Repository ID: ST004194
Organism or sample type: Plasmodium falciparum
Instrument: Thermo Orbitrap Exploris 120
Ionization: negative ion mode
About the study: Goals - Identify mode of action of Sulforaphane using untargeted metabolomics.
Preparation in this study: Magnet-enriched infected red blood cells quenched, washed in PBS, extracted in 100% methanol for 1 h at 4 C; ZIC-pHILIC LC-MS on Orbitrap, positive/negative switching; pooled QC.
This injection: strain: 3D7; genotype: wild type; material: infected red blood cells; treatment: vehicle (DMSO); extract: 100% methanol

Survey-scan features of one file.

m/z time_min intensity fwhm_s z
134.047 11.99 1.1e5 8 -
373.922 11.99 1.1e5 8 -
237.091 11.99 1.1e5 10 -
158.025 11.99 9.9e4 10 -
361.022 11.99 9.3e4 8 -
131.082 11.99 8.0e4 10 -
479.886 11.99 7.6e4 6 -
745.513 11.99 7.5e4 16 -
75.278 11.99 7.3e4 11 -
409.099 11.99 7.1e4 8 -
176.817 11.99 6.9e4 28 -
74.025 12.00 5.7e5 12 -
228.932 12.00 4.8e5 6 -
169.850 12.00 2.1e5 20 -
334.896 12.00 1.7e5 5 -
782.540 12.00 1.3e5 6 1
162.960 12.00 1.3e5 7 -
500.236 12.00 1.3e5 11 1
400.868 12.00 1.0e5 5 -
169.098 12.00 9.6e4 23 -
268.924 12.00 7.9e4 6 -
312.914 12.00 7.4e4 7 -
171.848 12.00 7.2e4 20 -
466.986 12.00 6.1e4 4 -
556.372 12.02 3.9e5 6 1
188.939 12.02 1.7e5 8 -
308.061 12.02 1.6e5 25 -
294.904 12.02 1.4e5 6 -
140.978 12.02 1.3e5 12 -
392.043 12.02 1.1e5 8 -
370.061 12.02 8.3e4 10 -
206.950 12.02 7.7e4 8 -
278.000 12.02 6.6e4 7 -
144.028 12.02 6.5e4 4 -
142.917 12.04 1.9e5 17 -
195.906 12.04 1.8e5 5 -
134.895 12.04 1.4e5 4 -
231.060 12.04 1.4e5 5 -
143.916 12.04 1.0e5 5 -
370.872 12.04 9.6e4 5 -
303.934 12.04 9.1e4 5 -
330.880 12.04 7.0e4 5 -
78.919 12.05 6.8e5 17 -
103.004 12.05 3.0e5 29 -
264.908 12.05 1.7e5 6 -
259.970 12.05 9.7e4 9 -
406.849 12.05 8.6e4 4 -
272.883 12.05 7.6e4 12 -
93.020 12.05 7.5e4 7 -
304.901 12.05 7.1e4 5 -
428.019 12.05 6.9e4 5 -
387.117 12.07 3.4e5 14 -
246.073 12.07 2.4e5 4 -
112.040 12.07 1.8e5 18 -
465.161 12.07 7.6e4 3 -
360.141 12.07 6.7e4 16 -
467.158 12.07 6.4e4 3 -
379.929 12.07 6.4e4 5 -
191.020 12.08 4.5e5 13 -
549.306 12.08 2.9e5 11 1
246.062 12.08 7.4e4 8 -
483.211 12.08 7.3e4 10 -
190.018 12.08 7.1e4 12 -
223.994 12.08 6.4e4 6 -
237.989 12.08 6.0e4 6 -
259.022 12.10 4.8e5 15 -
170.997 12.10 1.4e5 12 -
469.196 12.10 8.1e4 10 -
222.765 12.11 7.0e4 7 -
375.161 12.13 6.1e5 8 1
389.177 12.13 4.6e5 8 1
403.192 12.13 1.9e5 8 -
356.999 12.13 1.7e5 8 -
197.895 12.14 5.4e5 9 -
946.731 12.14 1.1e5 6 -
908.733 12.14 1.1e5 7 -
512.823 12.14 1.0e5 5 -
619.827 12.14 9.7e4 5 -
751.759 12.14 6.6e4 6 -
920.705 12.14 6.3e4 5 -
740.769 12.14 6.2e4 5 -
570.839 12.14 6.1e4 5 -
664.773 12.14 6.1e4 7 -
510.859 12.16 4.0e5 7 -
728.795 12.16 3.5e5 6 -
870.736 12.16 3.2e5 8 -
690.798 12.16 2.8e5 7 -
848.754 12.16 2.8e5 6 -
366.045 12.16 2.7e5 13 -
739.786 12.16 2.3e5 6 -
390.900 12.16 2.2e5 7 -
679.807 12.16 2.0e5 7 -
158.925 12.16 1.6e5 6 -
919.725 12.16 1.6e5 7 -
788.775 12.16 1.3e5 5 -
608.836 12.16 1.2e5 7 -
593.802 12.16 1.1e5 5 -
897.743 12.16 1.0e5 5 -
871.717 12.16 9.6e4 6 -
811.738 12.16 9.4e4 5 -
713.761 12.16 7.8e4 8 -
604.793 12.16 7.7e4 6 -
642.791 12.16 7.6e4 5 -
178.940 12.16 7.6e4 6 -
860.727 12.16 7.3e4 6 -
294.928 12.16 7.2e4 5 -
762.750 12.16 7.2e4 6 -
849.735 12.16 7.1e4 5 -
691.780 12.16 7.0e4 6 -
724.752 12.16 6.9e4 7 -
662.989 12.16 6.7e4 9 -
414.846 12.16 6.6e4 4 -
534.805 12.16 6.5e4 6 -
287.078 12.16 6.2e4 22 -
750.777 12.17 5.1e5 8 -
603.812 12.17 4.0e5 8 -
641.809 12.17 3.7e5 7 -
701.789 12.17 3.4e5 8 -
592.821 12.17 3.2e5 8 -
810.757 12.17 2.4e5 7 -
254.913 12.17 2.3e5 10 -
98.974 12.17 2.3e5 12 -
581.830 12.17 2.2e5 6 -
799.766 12.17 1.9e5 7 -
196.951 12.17 1.4e5 8 -
979.704 12.17 1.3e5 7 -
334.880 12.17 1.2e5 7 -
775.475 12.17 1.0e5 11 1
702.770 12.17 9.6e4 5 -
1028.692 12.17 9.1e4 7 -
236.903 12.17 8.7e4 9 -
822.729 12.17 8.6e4 6 -
833.720 12.17 8.3e4 9 1
931.696 12.17 7.6e4 6 1
668.815 12.17 7.5e4 6 -
893.699 12.17 7.2e4 6 -
991.676 12.17 7.2e4 6 -
943.381 12.17 6.5e4 5 -
800.747 12.17 6.1e4 5 -
777.784 12.17 6.0e4 5 -
772.759 12.19 5.1e5 9 -
174.947 12.19 4.0e5 14 -
712.780 12.19 3.0e5 9 -
892.718 12.19 2.7e5 8 -
968.713 12.19 1.9e5 7 -
990.695 12.19 1.7e5 7 -
859.745 12.19 1.6e5 7 -
941.706 12.19 1.6e5 6 -
930.715 12.19 1.5e5 6 -
198.893 12.19 1.2e5 8 -
826.773 12.19 1.1e5 7 -
296.895 12.19 9.5e4 10 -
882.708 12.19 8.7e4 7 -
837.763 12.19 8.1e4 5 -
969.694 12.19 7.6e4 5 -
388.027 12.19 7.6e4 16 -
653.782 12.19 7.1e4 7 -
964.670 12.19 6.9e4 6 -
178.884 12.20 3.6e5 7 -
614.803 12.20 3.5e5 9 -
663.791 12.20 3.0e5 10 -
761.768 12.20 2.6e5 8 -
194.900 12.20 2.6e5 9 -
723.771 12.20 2.4e5 8 -
734.762 12.20 2.2e5 6 -
543.832 12.20 1.9e5 9 -
881.727 12.20 1.8e5 7 -
832.739 12.20 1.7e5 7 -
821.748 12.20 1.6e5 8 -
318.877 12.20 1.6e5 11 -
843.729 12.20 1.5e5 5 -
505.835 12.20 1.4e5 10 -
1001.686 12.20 1.2e5 5 -
260.125 12.20 1.2e5 12 -
957.722 12.20 1.0e5 5 -
1013.659 12.20 9.6e4 5 -
926.032 12.20 8.6e4 7 -
168.991 12.20 8.4e4 5 -
852.731 12.20 7.2e4 5 -
904.690 12.20 6.9e4 5 -
387.010 12.20 6.6e4 6 -
93.020 12.20 6.5e4 14 -
696.764 12.22 5.9e5 11 -
505.989 12.22 3.6e5 13 -
794.741 12.22 3.6e5 10 -
625.793 12.22 3.0e5 7 -
914.700 12.22 2.0e5 7 -
783.750 12.22 2.0e5 9 -
745.752 12.22 1.8e5 7 -
1012.676 12.22 1.5e5 6 -
865.711 12.22 1.4e5 5 -
952.698 12.22 1.4e5 5 -
854.721 12.22 1.4e5 6 -
903.709 12.22 1.3e5 5 -
467.035 12.22 1.2e5 14 -
514.333 12.22 1.1e5 10 -
925.691 12.22 1.1e5 6 -
488.815 12.22 7.9e4 6 -
1034.659 12.22 7.5e4 6 -
565.012 12.22 7.5e4 11 -
975.660 12.22 6.2e4 5 -
842.054 12.22 6.1e4 4 -
123.902 12.23 4.0e5 37 -
816.723 12.23 3.7e5 6 -
516.826 12.23 3.4e5 8 -
565.814 12.23 2.9e5 9 -
467.837 12.23 2.7e5 6 -
587.796 12.23 2.6e5 5 -
636.785 12.23 2.5e5 5 -
838.705 12.23 2.4e5 5 -
647.776 12.23 2.3e5 6 -
756.745 12.23 2.2e5 5 -
180.952 12.23 2.1e5 14 -
685.773 12.23 1.9e5 8 -
805.732 12.23 1.8e5 5 -
936.682 12.23 1.7e5 5 -
767.735 12.23 1.5e5 7 -
346.125 12.23 1.4e5 11 -
876.703 12.23 1.3e5 5 -
985.670 12.23 1.2e5 5 -
963.688 12.23 1.2e5 6 -
778.726 12.23 1.2e5 8 -
974.680 12.23 1.1e5 5 -
242.991 12.23 1.0e5 4 -
429.840 12.23 9.3e4 6 -
958.664 12.23 8.2e4 4 -
947.673 12.23 6.5e4 4 -
358.869 12.25 5.5e5 12 -
718.746 12.25 3.7e5 6 -
489.819 12.25 3.1e5 5 -
538.808 12.25 3.1e5 5 -
527.817 12.25 2.9e5 7 -
549.799 12.25 2.2e5 6 -
289.033 12.25 2.2e5 12 -
609.778 12.25 2.1e5 5 -
560.789 12.25 2.0e5 6 -
658.767 12.25 1.9e5 5 -
669.758 12.25 1.8e5 5 -
707.755 12.25 1.7e5 5 -
729.737 12.25 1.6e5 5 -
860.687 12.25 1.5e5 4 -
340.859 12.25 1.1e5 11 -
898.684 12.25 9.1e4 5 -
849.696 12.25 7.6e4 4 -
871.678 12.25 7.6e4 4 -
909.676 12.25 6.1e4 5 -
620.769 12.26 6.1e5 7 -
642.751 12.26 4.1e5 5 -
740.728 12.26 2.9e5 5 -
571.781 12.26 2.1e5 5 -
511.801 12.26 1.9e5 6 -
440.831 12.26 1.9e5 5 -
220.900 12.26 1.8e5 14 -
631.760 12.26 1.8e5 5 -
582.772 12.26 1.8e5 5 -
680.749 12.26 1.5e5 5 -
751.719 12.26 1.3e5 5 -
702.732 12.26 1.2e5 5 -
800.708 12.26 1.2e5 5 -
691.739 12.26 1.2e5 5 -
811.699 12.26 1.1e5 4 -
882.669 12.26 1.0e5 5 -
789.716 12.26 1.0e5 4 -
822.690 12.26 9.7e4 4 -
904.651 12.26 9.2e4 5 -
418.848 12.26 7.5e4 6 -
402.833 12.28 7.0e5 6 -
544.774 12.28 6.7e5 5 -
522.792 12.28 6.4e5 6 -
380.851 12.28 5.0e5 8 -
413.824 12.28 2.9e5 5 -
664.733 12.28 2.8e5 5 -
686.715 12.28 2.7e5 5 -
762.710 12.28 2.5e5 5 -
473.803 12.28 2.5e5 5 -
451.822 12.28 2.4e5 5 -
462.813 12.28 2.4e5 5 -
331.863 12.28 2.1e5 5 -
784.693 12.28 2.1e5 5 -
533.783 12.28 1.7e5 5 -
495.785 12.28 1.6e5 5 -
593.762 12.28 1.6e5 5 -
555.765 12.28 1.5e5 5 -
391.842 12.28 1.4e5 5 -
653.742 12.28 1.4e5 5 -
604.754 12.28 1.4e5 4 -
395.836 12.28 1.2e5 6 -
806.675 12.28 1.1e5 5 -
713.721 12.28 1.1e5 4 -
675.724 12.28 1.0e5 5 -
795.685 12.28 9.6e4 6 -
757.685 12.28 8.5e4 4 -
839.647 12.28 8.4e4 4 -
817.668 12.28 7.3e4 7 -
300.885 12.29 6.0e5 8 -
424.815 12.29 5.6e5 5 -
342.853 12.29 2.8e5 5 -
566.756 12.29 2.5e5 5 -
406.827 12.29 2.2e5 5 -
484.795 12.29 2.1e5 5 -
362.850 12.29 2.1e5 5 -
435.806 12.29 2.1e5 5 -
531.255 12.29 1.9e5 5 -
533.253 12.29 1.8e5 5 -
672.720 12.29 1.6e5 5 -
615.744 12.29 1.5e5 4 -
477.797 12.29 1.4e5 5 -
626.735 12.29 1.4e5 4 -
154.062 12.29 1.3e5 14 -
708.697 12.29 1.2e5 5 -
373.841 12.29 1.2e5 5 -
324.865 12.29 1.2e5 5 -
548.768 12.29 1.0e5 5 -
697.706 12.29 1.0e5 4 -
803.670 12.29 8.3e4 4 -
637.726 12.29 8.0e4 4 -
232.130 12.29 7.2e4 12 -
726.702 12.29 5.8e4 4 -
406.849 12.31 5.1e5 7 -
388.838 12.31 3.4e5 6 -
508.797 12.31 3.4e5 6 -
340.877 12.31 3.1e5 7 -
417.818 12.31 2.3e5 5 -
530.779 12.31 2.3e5 5 -
452.812 12.31 1.7e5 8 -
366.856 12.31 1.7e5 7 -
344.861 12.31 1.7e5 5 -
742.069 12.31 1.6e5 15 1
470.800 12.31 1.5e5 5 -
713.474 12.31 1.5e5 10 1
459.809 12.31 1.4e5 5 -
570.772 12.31 1.3e5 5 -
326.873 12.31 1.3e5 5 -
572.770 12.31 1.2e5 5 -
594.753 12.31 1.2e5 5 -
741.497 12.31 1.2e5 11 -
606.749 12.31 1.2e5 5 -
488.788 12.31 1.1e5 5 -
583.762 12.31 1.1e5 5 -
506.777 12.31 9.3e4 4 -
501.801 12.31 8.9e4 5 -
605.744 12.31 7.6e4 4 -
654.732 12.31 7.3e4 4 -
472.821 12.32 4.6e5 8 -
337.864 12.32 2.9e5 6 -
355.852 12.32 2.4e5 5 -
399.830 12.32 2.3e5 6 -
554.782 12.32 2.0e5 5 -
636.744 12.32 1.8e5 5 -
441.821 12.32 1.3e5 6 1
512.792 12.32 1.2e5 5 -
764.690 12.32 1.1e5 5 -
419.826 12.32 9.9e4 5 -
519.789 12.32 9.8e4 4 -
587.755 12.32 8.4e4 5 -
483.812 12.32 8.3e4 4 -
767.695 12.32 8.3e4 4 -
778.685 12.32 8.2e4 4 -
534.773 12.32 8.0e4 5 -
749.705 12.32 7.4e4 4 -
892.637 12.32 6.9e4 4 -
671.738 12.32 6.6e4 5 -
370.850 12.34 3.3e5 6 -
381.841 12.34 3.1e5 6 -
352.862 12.34 3.1e5 9 -
536.794 12.34 2.2e5 5 -
742.708 12.34 1.7e5 5 -
463.803 12.34 1.6e5 5 -
713.729 12.34 1.4e5 5 -
125.900 12.34 1.4e5 57 -
724.717 12.34 1.4e5 9 -
401.837 12.34 1.3e5 7 -
578.785 12.34 1.2e5 6 -
731.717 12.34 1.0e5 5 -
516.784 12.34 9.5e4 4 -
512.813 12.34 9.5e4 7 -
308.885 12.34 9.2e4 6 -
565.773 12.34 8.8e4 4 -
717.723 12.34 8.6e4 5 -
476.815 12.34 8.5e4 7 -
465.824 12.34 7.8e4 6 -
481.791 12.34 7.6e4 4 -
547.785 12.34 7.2e4 5 -
618.756 12.34 7.0e4 4 -
611.758 12.34 6.3e4 5 -
319.876 12.35 4.0e5 7 -
330.880 12.35 3.8e5 15 -
405.844 12.35 3.4e5 8 -
569.265 12.35 2.6e5 4 -
518.806 12.35 2.6e5 6 -
198.936 12.35 2.5e5 16 -
706.733 12.35 2.5e5 5 -
434.823 12.35 2.5e5 6 -
600.767 12.35 2.4e5 7 -
494.803 12.35 2.3e5 7 -
195.906 12.35 2.1e5 4 -
728.714 12.35 1.7e5 7 -
423.832 12.35 1.7e5 6 -
695.741 12.35 1.6e5 6 -
593.770 12.35 1.6e5 6 -
